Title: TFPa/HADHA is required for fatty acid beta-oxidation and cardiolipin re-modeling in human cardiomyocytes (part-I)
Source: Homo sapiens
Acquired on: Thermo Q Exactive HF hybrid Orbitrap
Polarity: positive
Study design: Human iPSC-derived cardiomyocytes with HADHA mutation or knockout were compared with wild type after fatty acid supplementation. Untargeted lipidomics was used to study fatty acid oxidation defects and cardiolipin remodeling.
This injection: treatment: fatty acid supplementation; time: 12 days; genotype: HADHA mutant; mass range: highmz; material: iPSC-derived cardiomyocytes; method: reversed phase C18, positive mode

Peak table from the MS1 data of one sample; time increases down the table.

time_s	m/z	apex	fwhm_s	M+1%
305	1307.8155	8.5e4	3	-
305	1584.5956	1.3e5	2	-
305	1572.5874	1.3e5	9	-
305	1559.5812	1.0e5	3	-
305	1588.5835	8.8e4	4	-
306	1582.6005	8.8e4	3	-
306	1583.5715	7.6e4	3	-
306	1545.5614	6.8e4	4	-
306	1599.5838	6.4e4	4	-
306	1539.5932	6.0e4	2	-
306	1496.0451	4.2e5	3	86
306	1537.0523	3.9e5	3	55
306	1494.0848	3.5e5	3	81
306	1504.0328	3.4e5	5	-
306	1550.3296	2.9e5	3	83
306	1462.0917	2.4e5	3	74
306	1551.3765	1.9e5	3	-
306	1976.3212	1.6e5	3	86
306	1637.0944	1.5e5	4	-
306	1964.8562	1.4e5	3	-
306	1565.5890	1.2e5	3	-
306	1975.8765	1.1e5	5	-
306	1986.8604	1.0e5	4	-
306	1962.8597	1.0e5	6	124
306	1597.5957	9.5e4	4	-
306	1983.3407	8.9e4	7	100
306	1511.0619	8.9e4	2	-
306	1581.5750	8.7e4	4	-
306	1481.0667	7.6e4	3	-
306	1592.5796	7.0e4	3	-
306	1562.5785	7.0e4	5	-
306	1586.6002	6.6e4	4	-
306	1972.3537	6.6e4	5	-
306	1901.8382	6.2e4	3	-
307	1503.1495	4.9e5	3	-
307	1626.0624	4.1e5	2	94
307	1432.0346	3.5e5	4	76
307	1485.1342	3.0e5	3	-
307	1565.0695	1.5e5	3	-
307	1976.8499	1.4e5	3	-
307	1704.1348	1.3e5	3	-
307	1487.1351	1.1e5	2	-
307	1983.8600	1.0e5	3	-
307	1966.8540	1.0e5	3	-
307	1520.0836	9.9e4	5	-
307	1982.3742	9.1e4	2	-
307	1728.1321	9.1e4	3	-
307	1996.8625	8.8e4	7	136
307	1992.8691	8.8e4	3	-
307	1440.0364	8.6e4	3	-
307	1970.3732	8.5e4	5	160
307	1606.5755	7.3e4	4	-
307	1610.5871	6.5e4	3	-
307	1997.3506	4.1e4	8	291
307	1530.0560	4.9e5	4	83
307	1651.0775	1.7e5	5	-
307	1700.0873	8.3e4	6	-
307	1634.1014	7.9e4	4	-
307	1990.3692	7.1e4	4	105
307	1667.0954	5.5e4	5	-
308	1664.1166	8.4e4	3	-
308	1231.7631	3.9e5	4	68
308	1480.0482	5.9e4	4	74
308	1662.0888	4.5e4	4	-
309	1612.0895	4.8e5	3	86
309	1625.1611	4.7e5	5	-
309	1257.7797	3.3e5	4	68
309	1458.0533	3.2e5	3	84
309	1490.0539	3.1e5	4	103
309	1588.1751	2.9e5	2	79
309	1590.0802	2.2e5	4	67
309	1674.0754	2.0e5	4	111
309	1669.2036	2.0e5	2	-
309	1549.0962	2.0e5	4	-
309	1647.1982	2.0e5	2	-
309	1698.0852	1.6e5	3	88
309	1672.1445	1.6e5	2	-
309	1217.7862	1.5e5	4	70
309	1670.0966	1.0e5	3	107
309	1488.1085	9.6e4	2	102
309	1696.0708	6.8e4	4	111
309	1951.3202	6.5e4	2	176
309	1720.0662	6.0e4	2	-
309	1701.0950	5.9e4	3	-
309	1434.1113	5.7e4	3	84
309	1731.1526	5.3e4	3	-
309	1972.8658	5.3e4	3	-
309	1620.5828	5.1e4	7	-
309	1993.8672	4.9e4	3	-
309	1602.5869	4.7e4	5	-
309	1637.5906	4.5e4	5	114
309	1981.8605	4.3e4	3	-
309	1641.1176	4.3e4	3	-
309	1614.5773	3.8e4	5	153
309	1333.2807	3.7e4	2	-
309	1485.0584	4.4e5	3	45
309	1516.0646	3.6e5	3	98
309	1608.1350	3.5e5	4	69
309	1506.0532	1.6e5	3	-
309	1519.0661	9.9e4	3	-
